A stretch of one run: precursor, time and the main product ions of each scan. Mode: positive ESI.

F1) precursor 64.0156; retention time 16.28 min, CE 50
{41.8584, 892}, {42.5718, 845}, {44.4597, 822}, {45.0111, 690}, {45.9027, 689}, {46.2652, 809}, {46.4169, 815}, {47.0221, 728}, {47.0963, 888}, {48.2174, 835}, {50.4509, 827}, {50.6284, 769}, {52.0113, 775}, {52.4031, 843}, {52.4396, 938}, {53.2109, 999}, {53.3807, 980}, {57.7172, 872}, {60.4379, 785}

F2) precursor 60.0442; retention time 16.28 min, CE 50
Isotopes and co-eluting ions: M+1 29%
{42.0338, 23}, {43.0177, 338}, {60.0443, 999}

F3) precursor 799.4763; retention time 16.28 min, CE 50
{84.0806, 916}, {86.0962, 603}, {110.0713, 999}, {120.0808, 676}, {129.1030, 382}, {403.1070, 278}, {456.2931, 277}, {517.9955, 271}, {762.7352, 290}

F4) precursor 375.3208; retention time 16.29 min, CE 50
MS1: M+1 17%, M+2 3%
{94.5833, 798}, {99.0704, 999}, {118.2614, 891}, {164.0973, 734}

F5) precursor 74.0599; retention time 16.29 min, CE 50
{46.0650, 999}, {74.0599, 91}

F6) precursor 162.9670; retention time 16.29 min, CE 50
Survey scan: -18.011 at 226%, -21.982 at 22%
{42.9106, 799}, {47.2978, 785}, {54.4956, 999}, {55.5754, 900}, {61.7063, 835}, {65.0263, 817}, {75.7280, 806}, {94.7264, 962}

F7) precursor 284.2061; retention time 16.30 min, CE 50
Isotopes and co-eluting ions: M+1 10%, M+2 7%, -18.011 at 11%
{122.1479, 780}, {228.4347, 999}

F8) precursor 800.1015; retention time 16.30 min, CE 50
{84.0809, 850}, {110.0718, 999}, {174.9299, 541}, {182.6441, 560}, {228.4227, 739}

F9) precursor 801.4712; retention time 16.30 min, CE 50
{110.0714, 999}, {133.1835, 602}, {276.1195, 620}, {560.6884, 638}

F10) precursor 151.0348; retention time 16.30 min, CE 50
{45.0334, 999}, {71.9396, 220}, {79.9859, 266}, {128.0195, 243}

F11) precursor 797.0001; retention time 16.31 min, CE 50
{462.4325, 999}

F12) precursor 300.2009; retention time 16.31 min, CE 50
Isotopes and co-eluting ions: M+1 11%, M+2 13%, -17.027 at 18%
{82.9136, 692}, {168.0839, 999}, {208.8805, 797}, {292.3446, 945}

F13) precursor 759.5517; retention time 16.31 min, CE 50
{435.9164, 994}, {731.6436, 999}

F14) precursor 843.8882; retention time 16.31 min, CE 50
{769.7470, 999}

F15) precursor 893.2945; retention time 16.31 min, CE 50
{465.9774, 999}

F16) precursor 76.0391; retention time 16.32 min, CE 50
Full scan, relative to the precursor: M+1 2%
{47.8179, 463}, {62.0836, 474}, {65.0495, 495}, {76.0393, 999}

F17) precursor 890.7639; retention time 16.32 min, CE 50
{737.6720, 999}

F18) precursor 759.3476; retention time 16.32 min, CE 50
{84.0802, 550}, {86.0961, 587}, {110.0711, 999}, {372.1518, 374}, {391.3821, 367}

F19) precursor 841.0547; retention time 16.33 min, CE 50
{447.5354, 756}, {466.5454, 852}, {474.2070, 999}, {486.6571, 856}, {588.1583, 835}, {588.4236, 788}, {643.7648, 838}, {675.0771, 768}, {705.2767, 880}, {728.0867, 898}, {749.6586, 854}, {814.1682, 896}

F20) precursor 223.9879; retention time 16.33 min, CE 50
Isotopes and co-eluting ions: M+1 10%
{60.6569, 950}, {79.9849, 915}, {213.4186, 999}

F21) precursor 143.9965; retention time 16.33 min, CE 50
{59.4240, 318}, {72.0806, 999}, {80.0682, 298}, {86.3721, 308}, {87.2984, 353}, {90.6390, 309}

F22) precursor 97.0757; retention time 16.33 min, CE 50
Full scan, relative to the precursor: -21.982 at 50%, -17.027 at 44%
{49.5248, 109}, {51.8739, 104}, {55.1422, 122}, {97.0761, 999}

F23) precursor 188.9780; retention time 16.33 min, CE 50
{47.4132, 891}, {50.9601, 979}, {51.2040, 999}, {55.9303, 965}

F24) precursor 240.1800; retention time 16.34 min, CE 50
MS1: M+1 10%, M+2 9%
{56.9400, 946}, {63.9395, 865}, {69.1028, 811}, {69.9592, 808}, {79.9924, 859}, {80.9144, 999}, {82.8710, 917}, {82.9908, 785}, {86.9471, 789}, {86.9534, 806}, {91.8897, 788}, {94.0554, 966}, {100.1205, 799}, {103.0036, 917}, {120.9557, 842}, {125.0006, 863}, {129.1107, 852}, {131.0823, 864}, {144.8479, 860}, {145.8664, 797}, {159.9823, 945}, {170.9124, 821}, {172.9132, 939}, {183.7759, 844}, {189.8142, 888}, {194.0079, 802}, {224.2548, 838}, {227.1864, 831}

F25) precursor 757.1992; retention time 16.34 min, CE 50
{84.0806, 999}, {109.9517, 469}, {110.0713, 663}, {116.1183, 443}, {143.9121, 485}, {723.4255, 546}

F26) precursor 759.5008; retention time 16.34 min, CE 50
{84.0810, 737}, {110.0713, 999}, {129.1021, 549}, {158.9483, 525}, {299.7332, 526}, {306.7361, 539}, {602.5780, 567}, {718.9493, 529}

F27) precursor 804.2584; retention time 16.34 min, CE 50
{96.7771, 893}, {181.6349, 966}, {314.4571, 946}, {315.3559, 967}, {517.4788, 999}

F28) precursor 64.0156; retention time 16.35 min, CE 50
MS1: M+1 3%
{40.7478, 999}, {50.4251, 987}, {51.5400, 923}

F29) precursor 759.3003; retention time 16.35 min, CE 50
{86.0963, 577}, {110.0714, 999}, {249.8024, 478}, {359.4872, 448}

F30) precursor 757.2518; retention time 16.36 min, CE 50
{110.0715, 999}, {138.1442, 405}, {304.2057, 468}, {358.3121, 412}, {373.7149, 406}

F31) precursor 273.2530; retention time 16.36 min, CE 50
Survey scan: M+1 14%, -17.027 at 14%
{89.0114, 728}, {167.0726, 999}, {215.0788, 756}, {225.0019, 709}

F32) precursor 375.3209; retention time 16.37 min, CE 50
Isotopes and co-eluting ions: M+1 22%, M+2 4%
{55.1777, 789}, {71.4860, 745}, {118.7627, 999}, {347.1820, 819}, {373.2052, 762}

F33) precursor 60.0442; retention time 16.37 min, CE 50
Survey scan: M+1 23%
{42.0338, 19}, {43.0178, 356}, {60.0443, 999}

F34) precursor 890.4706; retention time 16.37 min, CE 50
{485.6040, 999}

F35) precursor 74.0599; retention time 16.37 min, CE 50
{46.0651, 999}, {74.0600, 79}

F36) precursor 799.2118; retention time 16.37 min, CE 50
{405.4182, 999}, {472.5913, 939}

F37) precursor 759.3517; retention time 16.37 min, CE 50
{83.4190, 289}, {84.0805, 343}, {92.6287, 313}, {109.2477, 306}, {110.0714, 999}, {386.6112, 399}, {404.2202, 301}

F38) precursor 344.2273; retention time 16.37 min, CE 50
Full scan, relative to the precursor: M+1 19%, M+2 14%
{68.2823, 999}, {99.1424, 806}, {133.6624, 777}, {182.0233, 821}, {197.3089, 965}, {205.4490, 912}, {234.7605, 769}, {275.9930, 813}

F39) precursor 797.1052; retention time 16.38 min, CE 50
{968.5423, 973}, {1514.9841, 999}

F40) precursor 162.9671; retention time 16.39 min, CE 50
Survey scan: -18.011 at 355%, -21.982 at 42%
{44.7606, 959}, {48.2483, 999}, {62.6312, 883}, {146.5569, 971}

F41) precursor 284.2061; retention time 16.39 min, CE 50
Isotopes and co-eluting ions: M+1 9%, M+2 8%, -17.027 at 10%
{51.1253, 999}, {58.6599, 989}, {62.8962, 974}, {73.6284, 927}, {114.5911, 963}, {256.2514, 964}

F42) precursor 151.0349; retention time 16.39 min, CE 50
{40.3439, 254}, {41.0878, 249}, {41.2782, 240}, {43.2462, 240}, {45.0335, 999}, {47.5140, 260}, {51.1461, 229}, {56.3837, 234}, {73.3242, 269}, {89.0600, 301}

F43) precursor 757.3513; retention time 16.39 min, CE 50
{84.0811, 554}, {86.0966, 611}, {110.0715, 999}, {375.1990, 598}, {449.8539, 527}, {647.3676, 480}

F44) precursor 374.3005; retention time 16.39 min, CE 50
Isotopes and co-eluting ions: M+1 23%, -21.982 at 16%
{52.1490, 798}, {53.1183, 806}, {61.4025, 785}, {84.2842, 824}, {93.6288, 800}, {98.5992, 916}, {124.5252, 751}, {135.0396, 999}, {178.5201, 756}, {204.6646, 888}, {356.8546, 878}

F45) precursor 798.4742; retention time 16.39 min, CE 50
{84.5646, 566}, {110.0712, 999}, {776.7606, 626}

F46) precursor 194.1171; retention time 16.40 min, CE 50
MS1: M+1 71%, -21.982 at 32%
{58.0652, 283}, {107.0494, 319}, {135.0439, 999}, {194.1173, 846}

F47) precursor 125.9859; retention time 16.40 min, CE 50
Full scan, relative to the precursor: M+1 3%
{40.8549, 502}, {48.9248, 593}, {49.5894, 528}, {84.9598, 999}, {108.1450, 548}

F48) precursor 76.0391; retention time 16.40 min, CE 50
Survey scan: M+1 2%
{53.4361, 359}, {76.0395, 999}

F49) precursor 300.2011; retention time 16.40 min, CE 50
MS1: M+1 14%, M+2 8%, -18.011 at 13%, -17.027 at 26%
{56.3736, 751}, {64.9220, 810}, {89.0594, 999}, {94.5628, 726}, {119.6841, 835}

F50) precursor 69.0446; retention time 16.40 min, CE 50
{40.5307, 121}, {43.4709, 100}, {46.6601, 90}, {65.0487, 101}, {69.0448, 999}

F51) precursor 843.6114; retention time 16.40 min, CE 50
{475.1651, 999}

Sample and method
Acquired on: Thermo Orbitrap Exploris 240
Run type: blank
Title: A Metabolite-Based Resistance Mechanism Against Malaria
